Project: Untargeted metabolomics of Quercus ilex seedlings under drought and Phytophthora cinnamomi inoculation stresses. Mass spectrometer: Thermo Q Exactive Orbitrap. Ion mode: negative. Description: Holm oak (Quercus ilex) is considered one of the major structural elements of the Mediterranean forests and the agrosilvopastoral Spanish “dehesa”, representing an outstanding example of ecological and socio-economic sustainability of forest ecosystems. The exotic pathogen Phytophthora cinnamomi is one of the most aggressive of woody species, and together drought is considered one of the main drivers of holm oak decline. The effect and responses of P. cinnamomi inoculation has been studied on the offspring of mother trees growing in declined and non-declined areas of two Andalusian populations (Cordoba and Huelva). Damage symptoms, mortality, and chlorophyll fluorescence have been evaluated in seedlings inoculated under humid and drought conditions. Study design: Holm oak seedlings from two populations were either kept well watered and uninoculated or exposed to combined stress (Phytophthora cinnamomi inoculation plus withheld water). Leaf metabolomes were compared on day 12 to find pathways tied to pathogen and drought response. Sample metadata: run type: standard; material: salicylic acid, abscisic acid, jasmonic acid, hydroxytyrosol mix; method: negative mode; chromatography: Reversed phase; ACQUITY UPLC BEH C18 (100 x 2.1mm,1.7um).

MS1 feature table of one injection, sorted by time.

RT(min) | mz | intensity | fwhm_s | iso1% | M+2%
13.21 | 180.8619 | 1.0e6 | 10 | - | -
13.21 | 272.8759 | 8.5e5 | 10 | - | -
13.21 | 330.8780 | 7.5e5 | 11 | 27 | 64
13.21 | 328.9032 | 7.5e5 | 39 | - | -
13.21 | 178.8649 | 7.4e5 | 10 | - | -
13.21 | 258.8780 | 6.6e5 | 10 | - | -
13.21 | 260.9808 | 5.1e5 | 6 | - | -
13.21 | 270.9706 | 4.6e5 | 5 | - | -
13.21 | 420.8393 | 3.9e5 | 16 | - | -
13.21 | 138.8710 | 3.8e5 | 7 | - | -
13.21 | 276.8715 | 3.6e5 | 11 | - | -
13.21 | 404.8304 | 3.5e5 | 8 | - | -
13.21 | 282.8700 | 2.8e5 | 12 | - | -
13.21 | 424.8727 | 2.7e5 | 11 | - | -
13.21 | 162.8958 | 2.6e5 | 8 | - | -
13.21 | 256.9914 | 2.4e5 | 3 | - | -
13.21 | 476.7874 | 2.3e5 | 4 | - | -
13.21 | 322.8771 | 2.2e5 | 9 | - | -
13.21 | 164.8943 | 1.8e5 | 7 | - | -
13.23 | 252.8909 | 7.7e5 | 7 | - | -
13.23 | 318.8813 | 7.3e5 | 10 | - | -
13.23 | 402.8336 | 5.6e5 | 9 | - | -
13.23 | 160.8986 | 5.5e5 | 7 | - | -
13.23 | 274.8730 | 5.1e5 | 9 | - | -
13.23 | 384.8327 | 5.1e5 | 11 | - | -
13.23 | 264.8822 | 4.4e5 | 19 | - | -
13.23 | 304.8622 | 4.2e5 | 5 | - | -
13.23 | 198.9593 | 4.1e5 | 6 | - | -
13.23 | 470.8210 | 3.8e5 | 11 | - | -
13.23 | 336.8431 | 3.3e5 | 6 | - | -
13.23 | 324.8472 | 3.1e5 | 6 | - | -
13.23 | 280.9259 | 3.1e5 | 7 | - | -
13.23 | 320.8486 | 2.5e5 | 4 | - | -
13.23 | 406.8288 | 2.3e5 | 9 | - | -
13.23 | 274.9601 | 2.3e5 | 3 | - | -
13.23 | 338.8420 | 2.0e5 | 5 | - | -
13.23 | 482.8072 | 2.0e5 | 5 | - | -
13.23 | 532.7916 | 1.8e5 | 9 | - | -
13.23 | 326.8437 | 1.5e5 | 3 | - | -
13.24 | 264.9342 | 1.2e6 | 11 | - | -
13.24 | 240.9430 | 1.2e6 | 14 | - | -
13.24 | 300.8807 | 1.1e6 | 14 | - | -
13.24 | 346.8860 | 1.1e6 | 17 | - | -
13.24 | 206.8853 | 9.8e5 | 10 | 16 | 66
13.24 | 115.9961 | 9.2e5 | 5 | - | -
13.24 | 180.9218 | 8.7e5 | 16 | - | -
13.24 | 297.1527 | 7.7e5 | 6 | - | -
13.24 | 241.9135 | 6.6e5 | 5 | - | -
13.24 | 265.1476 | 6.0e5 | 3 | - | -
13.24 | 254.8898 | 5.7e5 | 9 | - | -
13.24 | 334.8464 | 5.2e5 | 8 | - | -
13.24 | 103.9765 | 5.1e5 | 5 | - | -
13.24 | 204.9706 | 3.9e5 | 5 | - | -
13.24 | 380.8516 | 2.8e5 | 8 | - | -
13.24 | 440.8376 | 2.7e5 | 12 | - | -
13.24 | 356.8852 | 2.5e5 | 12 | - | -
13.24 | 393.1715 | 2.3e5 | 6 | - | -
13.24 | 306.8608 | 2.2e5 | 6 | - | -
13.24 | 293.1792 | 2.2e5 | 9 | - | -
13.24 | 382.8485 | 2.0e5 | 6 | - | -
13.24 | 300.8892 | 1.9e5 | 6 | - | -
13.24 | 386.8177 | 1.7e5 | 6 | - | -
13.24 | 87.0087 | 1.4e5 | 11 | - | -
13.25 | 311.1685 | 1.2e6 | 7 | 24 | -
13.25 | 260.8881 | 8.7e5 | 7 | - | -
13.25 | 302.8652 | 7.9e5 | 8 | - | -
13.25 | 362.8507 | 5.2e5 | 6 | - | -
13.25 | 520.9093 | 5.0e5 | 3 | - | -
13.25 | 215.9214 | 4.4e5 | 3 | - | -
13.25 | 320.8780 | 4.0e5 | 8 | - | -
13.25 | 414.8738 | 2.1e5 | 11 | - | -
13.25 | 370.8524 | 1.8e5 | 4 | - | -
13.27 | 309.9008 | 1.2e6 | 5 | - | -
13.27 | 326.8652 | 9.6e5 | 2 | - | -
13.27 | 196.8564 | 7.4e5 | 6 | - | -
13.27 | 241.0718 | 5.8e5 | 6 | - | -
13.27 | 328.8636 | 5.4e5 | 2 | - | -
13.27 | 308.9209 | 4.0e5 | 4 | - | -
13.27 | 113.1224 | 3.6e5 | 4 | - | -
13.27 | 300.9019 | 3.4e5 | 5 | - | -
13.27 | 260.9017 | 3.3e5 | 4 | - | -
13.28 | 166.9241 | 1.3e6 | 4 | - | -
13.28 | 112.9958 | 1.1e6 | 7 | - | -
13.28 | 178.9629 | 9.7e5 | 6 | - | -
13.28 | 194.8594 | 8.7e5 | 5 | - | -
13.28 | 213.9105 | 8.5e5 | 6 | - | -
13.28 | 232.9145 | 7.6e5 | 5 | - | -
13.28 | 238.8805 | 6.7e5 | 4 | - | -
13.28 | 233.8819 | 6.6e5 | 3 | - | -
13.28 | 104.9538 | 6.5e5 | 7 | - | -
13.28 | 292.9051 | 6.5e5 | 5 | - | -
13.28 | 218.8953 | 5.9e5 | 6 | - | -
13.28 | 259.9334 | 5.7e5 | 3 | - | -
13.28 | 112.8489 | 5.0e5 | 6 | - | -
13.28 | 112.9593 | 4.9e5 | 9 | - | -
13.28 | 514.8926 | 4.7e5 | 4 | - | -
13.28 | 284.8860 | 4.5e5 | 5 | - | -
13.28 | 112.9629 | 4.4e5 | 6 | - | -
13.28 | 327.9209 | 3.9e5 | 5 | - | -
13.28 | 294.8330 | 3.2e5 | 6 | - | -
13.28 | 360.8920 | 3.2e5 | 3 | - | -
13.29 | 112.4168 | 1.2e6 | 6 | - | -
13.29 | 119.9465 | 1.2e6 | 3 | - | -
13.29 | 113.5705 | 1.1e6 | 6 | - | -
13.29 | 154.8984 | 1.1e6 | 3 | - | -
13.29 | 112.4041 | 1.0e6 | 6 | - | -
13.29 | 79.9572 | 1.0e6 | 3 | - | -
13.29 | 268.8699 | 8.9e5 | 4 | - | -
13.29 | 243.9174 | 6.5e5 | 5 | - | -
13.29 | 126.9049 | 6.2e5 | 6 | - | -
13.29 | 344.8756 | 6.1e5 | 3 | - | -
13.29 | 94.9807 | 6.1e5 | 5 | - | -
13.29 | 111.9977 | 6.1e5 | 6 | - | -
13.29 | 188.8658 | 5.9e5 | 4 | - | -
13.29 | 232.8331 | 5.2e5 | 3 | - | -
13.29 | 112.4152 | 5.0e5 | 6 | - | -
13.29 | 295.8890 | 3.3e5 | 4 | - | -
13.31 | 170.9440 | 1.0e6 | 5 | - | -
13.31 | 92.9279 | 9.7e5 | 2 | - | -
13.31 | 126.9528 | 9.6e5 | 5 | - | -
13.31 | 353.8398 | 9.3e5 | 3 | - | -
13.31 | 328.9113 | 9.0e5 | 3 | - | -
13.31 | 112.4053 | 9.0e5 | 4 | - | -
13.31 | 274.8869 | 8.0e5 | 4 | - | -
13.31 | 108.9965 | 7.4e5 | 6 | - | -
13.31 | 158.9908 | 7.3e5 | 6 | - | -
13.31 | 123.0120 | 6.7e5 | 6 | - | -
13.31 | 350.8926 | 6.7e5 | 3 | - | -
13.31 | 91.4603 | 5.8e5 | 3 | - | -
13.31 | 159.9650 | 5.8e5 | 3 | - | -
13.31 | 287.0382 | 5.7e5 | 7 | - | -
13.31 | 156.8950 | 5.5e5 | 5 | - | -
13.31 | 211.9178 | 4.9e5 | 6 | - | -
13.31 | 292.8364 | 4.5e5 | 6 | - | -
13.31 | 222.9153 | 3.6e5 | 6 | - | -
13.31 | 186.8655 | 3.0e5 | 6 | - | -
13.31 | 212.9790 | 2.8e5 | 12 | - | -
13.32 | 330.9208 | 1.2e6 | 4 | - | -
13.32 | 293.0488 | 1.0e6 | 6 | - | -
13.32 | 305.0487 | 9.0e5 | 6 | - | -
13.32 | 113.5717 | 8.4e5 | 4 | - | -
13.32 | 134.8648 | 5.6e5 | 10 | - | -
13.32 | 112.4297 | 4.9e5 | 5 | - | -
13.32 | 152.9781 | 4.8e5 | 8 | - | -
13.32 | 381.8112 | 3.2e5 | 18 | - | -
13.32 | 283.8346 | 2.9e5 | 23 | - | -
13.32 | 206.8915 | 2.5e5 | 9 | - | -
13.32 | 299.8504 | 2.1e5 | 17 | - | -
13.33 | 98.9737 | 1.3e6 | 8 | - | -
13.33 | 212.9385 | 1.2e6 | 9 | - | -
13.33 | 289.9339 | 9.2e5 | 4 | - | -
13.33 | 316.8532 | 7.7e5 | 10 | - | -
13.33 | 398.8572 | 7.3e5 | 13 | - | -
13.33 | 96.9657 | 7.0e5 | 3 | - | -
13.33 | 236.8871 | 4.8e5 | 11 | - | -
13.35 | 232.9021 | 8.2e5 | 17 | - | -
13.35 | 296.8713 | 7.0e5 | 17 | - | -
13.35 | 171.0121 | 6.4e5 | 6 | - | -
13.35 | 450.8284 | 5.5e5 | 7 | - | -
13.35 | 118.9266 | 4.5e5 | 35 | - | -
13.35 | 264.9096 | 4.4e5 | 12 | - | -
13.35 | 348.8429 | 3.9e5 | 13 | - | -
13.35 | 190.8970 | 3.1e5 | 6 | - | -
13.35 | 210.8838 | 3.0e5 | 9 | - | -
13.35 | 212.8816 | 2.7e5 | 7 | - | -
13.35 | 280.9258 | 2.5e5 | 7 | - | -
13.35 | 179.8920 | 2.4e5 | 8 | - | -
13.35 | 435.8038 | 2.2e5 | 19 | - | -
13.35 | 207.8981 | 2.2e5 | 16 | - | -
13.35 | 352.8612 | 2.1e5 | 4 | - | -
13.35 | 356.8335 | 2.0e5 | 4 | - | -
13.36 | 184.9436 | 6.6e5 | 15 | - | -
13.36 | 219.9514 | 4.4e5 | 11 | - | -
13.36 | 456.8463 | 4.0e5 | 6 | - | -
13.36 | 304.8621 | 3.8e5 | 9 | - | -
13.36 | 237.8973 | 3.6e5 | 20 | - | -
13.36 | 194.9003 | 3.3e5 | 54 | - | -
13.36 | 210.9499 | 2.9e5 | 12 | - | -
13.36 | 218.9324 | 2.8e5 | 20 | - | -
13.36 | 252.8909 | 2.7e5 | 11 | - | -
13.36 | 298.8670 | 2.5e5 | 12 | - | -
13.36 | 207.9675 | 2.4e5 | 6 | - | -
13.36 | 251.0771 | 2.3e5 | 18 | - | -
13.36 | 354.8368 | 2.1e5 | 10 | - | -
13.36 | 414.8303 | 2.0e5 | 6 | - | -
13.36 | 420.8400 | 1.8e5 | 16 | - | -
13.36 | 205.8871 | 1.5e5 | 6 | - | -
13.36 | 377.1815 | 1.4e5 | 19 | - | -
13.37 | 110.9852 | 1.2e6 | 18 | - | -
13.37 | 434.8641 | 1.0e6 | 15 | - | -
13.37 | 132.8678 | 1.0e6 | 11 | - | -
13.37 | 250.9439 | 8.2e5 | 8 | - | -
13.37 | 184.9569 | 7.8e5 | 9 | - | -
13.37 | 428.8460 | 6.3e5 | 10 | - | -
13.37 | 97.9736 | 3.0e5 | 49 | - | -
13.37 | 136.8629 | 2.7e5 | 6 | - | -
13.37 | 178.8841 | 2.6e5 | 52 | - | -
13.37 | 262.9210 | 2.4e5 | 12 | - | -
13.37 | 218.9178 | 2.4e5 | 6 | - | -
13.37 | 431.1919 | 1.4e5 | 4 | - | -
